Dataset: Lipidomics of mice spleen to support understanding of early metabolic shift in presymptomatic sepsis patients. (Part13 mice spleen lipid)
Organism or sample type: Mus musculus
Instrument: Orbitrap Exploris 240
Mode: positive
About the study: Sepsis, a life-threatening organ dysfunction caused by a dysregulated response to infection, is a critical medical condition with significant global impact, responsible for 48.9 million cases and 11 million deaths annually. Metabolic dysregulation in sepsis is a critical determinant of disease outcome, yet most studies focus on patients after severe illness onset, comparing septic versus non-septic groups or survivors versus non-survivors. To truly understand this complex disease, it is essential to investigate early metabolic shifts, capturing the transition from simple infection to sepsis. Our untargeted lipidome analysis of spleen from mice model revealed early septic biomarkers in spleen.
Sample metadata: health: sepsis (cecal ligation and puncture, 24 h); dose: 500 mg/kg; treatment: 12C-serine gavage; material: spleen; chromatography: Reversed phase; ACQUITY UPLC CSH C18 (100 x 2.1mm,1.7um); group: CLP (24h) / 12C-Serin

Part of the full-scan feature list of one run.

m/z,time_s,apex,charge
750.557,1001,2.5e5,-
891.814,1001,2.4e5,-
923.746,1002,2.1e6,1
944.865,1002,2.1e6,1
928.833,1002,1.5e6,1
829.725,1002,7.6e5,1
949.756,1002,3.0e5,-
970.880,1002,2.7e5,1
984.895,1002,4.6e5,1
1084.827,1002,3.9e5,2
933.789,1002,3.8e5,1
1285.859,1005,4.6e5,2
838.785,1010,4.5e5,1
890.816,1010,3.2e5,1
864.801,1010,2.8e5,1
895.853,1011,2.5e5,1
774.691,1011,2.9e5,-
548.504,1011,2.6e5,1
675.678,1012,2.9e6,1
1332.317,1012,1.1e6,-
680.634,1012,8.7e5,1
1354.251,1012,8.2e5,1
1316.295,1012,5.5e5,1
1026.996,1012,5.1e5,1
696.607,1012,3.4e5,1
1337.261,1013,3.8e5,-
1326.280,1013,2.5e5,1
909.788,1016,6.8e5,1
904.833,1017,1.4e6,1
878.817,1017,1.3e6,1
934.879,1017,8.8e5,1
960.895,1017,8.4e5,1
883.773,1017,7.0e5,1
925.762,1017,3.6e5,1
930.849,1017,3.4e5,1
899.746,1017,3.0e5,1
920.865,1017,2.9e5,1
946.881,1017,2.8e5,1
852.801,1018,9.1e5,1
908.864,1018,5.7e5,1
857.757,1018,4.7e5,1
885.789,1032,3.3e5,1
880.833,1033,6.0e5,1
936.895,1033,4.1e5,1
908.864,1047,4.0e5,1
964.927,1047,2.7e5,1
1263.187,1082,3.8e5,1
228.105,1176,8.2e5,-
721.579,1232,3.9e5,-
216.923,1256,3.3e5,-
388.394,1259,2.7e6,1
360.363,1259,1.4e6,1
217.105,1259,3.1e5,-
488.301,1260,7.1e5,1
415.212,1260,2.7e5,-
295.957,1261,5.1e5,-
272.944,1261,5.1e5,1
226.952,1261,1.5e6,1
430.914,1261,6.6e5,1
362.926,1261,4.5e5,-
498.901,1261,3.4e5,-
566.889,1261,3.3e5,-
395.411,1261,3.2e5,1
408.919,1261,2.8e5,1
634.876,1261,2.7e5,-
242.925,1261,2.5e5,-
288.922,1263,7.6e5,1
424.897,1263,3.0e5,-
513.843,1279,9.3e5,-
379.014,1279,2.5e5,-
736.543,1279,2.3e5,1
